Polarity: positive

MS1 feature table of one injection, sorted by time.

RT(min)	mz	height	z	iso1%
0.63	167.550	6.5e3	-	-
0.63	220.166	5.0e3	-	-
0.64	126.989	6.3e3	-	-
0.64	291.927	2.1e3	-	-
0.64	271.916	4.2e3	-	-
0.64	195.960	4.2e3	-	-
0.64	216.083	3.6e3	-	-
0.65	219.153	2.7e3	-	-
0.66	236.999	6.6e3	-	-
0.66	279.910	3.3e3	-	-
0.67	126.994	6.5e3	-	-
0.67	172.956	4.4e3	-	-
0.67	255.013	4.2e3	-	-
0.67	219.156	3.0e3	-	-
0.67	257.975	2.7e3	-	-
0.68	257.972	3.2e3	-	-
0.68	219.899	2.6e3	-	-
0.68	159.560	2.4e3	-	-
0.68	284.889	2.2e3	-	-
0.68	274.965	2.0e3	-	-
0.69	145.005	2.2e3	-	-
0.70	114.966	2.2e3	-	-
0.71	208.943	5.8e3	-	-
0.71	189.958	2.2e3	-	-
0.71	218.974	6.6e3	-	-
0.71	256.958	2.5e3	-	-
0.71	174.953	2.2e3	-	-
0.72	309.935	2.1e3	-	-
0.73	279.910	3.4e3	-	-
0.73	255.010	4.3e3	-	-
0.74	323.088	2.2e3	-	-
0.74	219.899	2.4e3	-	-
0.75	126.991	5.8e3	-	-
0.75	147.034	4.2e3	-	-
0.75	309.943	2.4e3	-	-
0.75	241.976	5.7e3	-	-
0.75	219.153	2.6e3	-	-
0.75	189.963	2.0e3	-	-
0.76	220.169	4.8e3	-	-
0.76	219.896	2.5e3	-	-
0.76	273.951	5.3e3	-	-
0.77	257.975	3.2e3	-	-
0.77	112.006	6.8e3	-	-
0.77	238.068	2.3e3	-	-
0.78	300.073	2.0e3	-	-
0.78	273.955	4.9e3	-	-
0.78	259.991	2.2e3	-	-
0.78	264.897	2.1e3	-	-
0.79	261.898	4.1e3	-	-
0.79	249.918	2.9e3	-	-
0.79	245.920	2.3e3	-	-
0.79	278.027	2.3e3	-	-
0.79	146.975	4.8e3	-	-
0.81	302.929	2.9e3	-	-
0.82	156.962	3.1e3	2	19
0.82	219.156	3.0e3	-	-
0.82	145.005	2.7e3	-	-
0.82	175.967	2.3e3	-	-
0.82	284.893	2.2e3	-	-
0.83	219.899	2.8e3	-	-
0.83	241.979	5.8e3	-	-
0.84	273.951	5.2e3	-	-
0.86	290.945	5.1e3	-	-
0.86	198.005	2.8e3	-	-
0.87	229.142	2.9e3	-	-
0.87	256.954	2.6e3	-	-
0.87	174.052	2.6e3	-	-
0.87	271.916	3.3e3	-	-
0.87	282.907	2.1e3	1	28
0.88	126.994	6.0e3	-	-
0.88	167.547	5.1e3	-	-
0.88	216.086	3.9e3	-	-
0.88	273.955	5.3e3	-	-
0.88	289.928	2.9e3	-	-
0.89	255.942	8.3e3	-	-
0.89	274.961	2.2e3	-	-
0.90	180.947	2.8e3	-	-
0.90	218.974	6.4e3	-	-
0.90	273.951	5.8e3	-	-
0.90	247.894	2.3e3	-	-
0.90	216.950	2.2e3	-	-
0.92	168.565	3.2e3	-	-
0.93	230.886	2.9e3	-	-
0.93	357.076	2.1e3	-	-
0.94	245.917	2.3e3	-	-
0.94	165.548	2.1e3	-	-
0.95	146.976	4.7e3	-	-
0.95	175.971	2.4e3	-	-
0.95	185.561	2.1e3	-	-
0.95	241.976	5.9e3	-	-
0.96	229.142	3.1e3	-	-
0.96	274.961	2.4e3	-	-
0.96	266.878	3.8e3	-	-
0.96	229.139	3.1e3	-	-
0.97	156.962	3.1e3	-	-
0.97	195.958	3.8e3	-	-
0.97	289.929	2.7e3	-	-
0.98	241.979	6.2e3	-	-
0.98	238.068	2.2e3	-	-
0.98	255.942	8.6e3	-	-
0.98	239.966	4.5e3	-	-
1.01	256.954	3.1e3	-	-
1.01	309.933	2.0e3	-	-
1.01	202.013	2.3e3	-	-
1.02	273.955	7.4e3	-	-
1.02	88.025	5.1e3	-	-
1.02	302.077	4.5e3	-	-
1.02	361.861	3.4e3	-	-
1.02	189.962	2.9e3	-	-
1.03	126.992	6.1e3	-	-
1.03	325.916	3.2e3	-	-
1.03	229.139	3.1e3	1	22
1.03	264.900	2.4e3	-	-
1.03	259.987	2.3e3	-	-
1.04	284.893	2.2e3	-	-
1.05	245.917	2.5e3	-	-
1.05	278.027	2.4e3	-	-
1.05	247.894	2.0e3	-	-
1.06	195.963	3.7e3	-	-
1.06	309.940	2.0e3	-	-
1.06	279.910	4.3e3	-	-
1.06	289.922	2.6e3	-	-
1.07	284.889	2.1e3	-	-
1.08	216.089	3.3e3	-	-
1.08	291.928	2.4e3	-	-
1.08	323.091	2.4e3	-	-
1.08	169.978	2.2e3	-	-
1.08	162.006	2.1e3	-	-
1.09	273.955	5.6e3	-	-
1.09	356.054	2.6e3	-	-
1.10	272.933	7.3e3	-	-
1.10	218.974	7.1e3	-	-
1.10	266.878	4.0e3	-	-
1.11	239.966	4.7e3	-	-
1.11	279.907	3.2e3	-	-
1.11	356.056	2.7e3	-	-
1.12	236.999	6.0e3	-	-
1.12	230.886	3.1e3	-	-
1.12	219.896	2.4e3	-	-
1.12	271.916	3.5e3	-	-
1.13	307.908	5.1e3	-	-
1.13	238.068	2.3e3	-	-
1.13	216.086	3.3e3	-	-
1.15	279.910	3.4e3	-	-
1.15	189.008	2.4e3	-	-
1.15	278.027	2.2e3	-	-
1.15	282.907	2.0e3	-	-
1.16	307.902	4.8e3	-	-
1.16	230.893	3.0e3	-	-
1.16	289.927	3.1e3	-	-
1.16	219.899	2.5e3	-	-
1.18	189.005	2.8e3	-	-
1.18	339.070	3.4e3	-	-
1.19	237.002	5.6e3	-	-
1.19	126.996	5.5e3	-	-
1.19	255.010	4.4e3	-	-
1.19	175.968	2.5e3	-	-
1.20	146.976	4.0e3	-	-
1.20	273.955	6.1e3	-	-
1.20	284.893	2.0e3	-	-
1.22	185.561	2.0e3	-	-
1.22	219.896	2.3e3	-	-
1.22	145.008	2.1e3	-	-
1.23	255.945	8.6e3	-	-
1.23	220.166	5.1e3	-	-
1.23	279.913	3.6e3	-	-
1.23	278.024	2.3e3	-	-
1.24	259.987	2.5e3	-	-
1.24	229.142	3.1e3	1	16
1.25	273.951	5.1e3	-	-
1.25	266.882	3.7e3	-	-
1.25	278.027	2.1e3	-	-
1.25	236.999	5.9e3	-	-
1.25	339.065	3.4e3	-	-
1.25	247.894	2.0e3	-	-
1.26	279.910	3.8e3	-	-
1.27	272.936	6.6e3	-	-
1.27	257.975	3.1e3	-	-
1.27	229.139	3.1e3	-	-
1.27	284.893	2.2e3	-	-
1.28	249.918	3.0e3	-	-
1.28	291.927	2.3e3	-	-
1.29	218.974	6.5e3	-	-
1.29	238.068	2.2e3	-	-
1.30	272.933	7.2e3	-	-
1.30	219.156	2.7e3	-	-
1.30	145.007	2.4e3	-	-
1.30	216.950	2.2e3	-	-
1.30	191.940	2.7e3	-	-
1.31	126.996	5.7e3	-	-
1.31	255.013	3.8e3	-	-
1.31	169.974	2.5e3	-	-
1.31	245.920	2.2e3	-	-
1.33	239.966	5.0e3	-	-
1.33	229.139	2.9e3	-	-
1.33	284.889	2.2e3	-	-
1.33	241.979	5.8e3	-	-
1.34	146.975	5.1e3	-	-
1.34	216.086	3.6e3	-	-
1.35	220.166	5.4e3	1	17
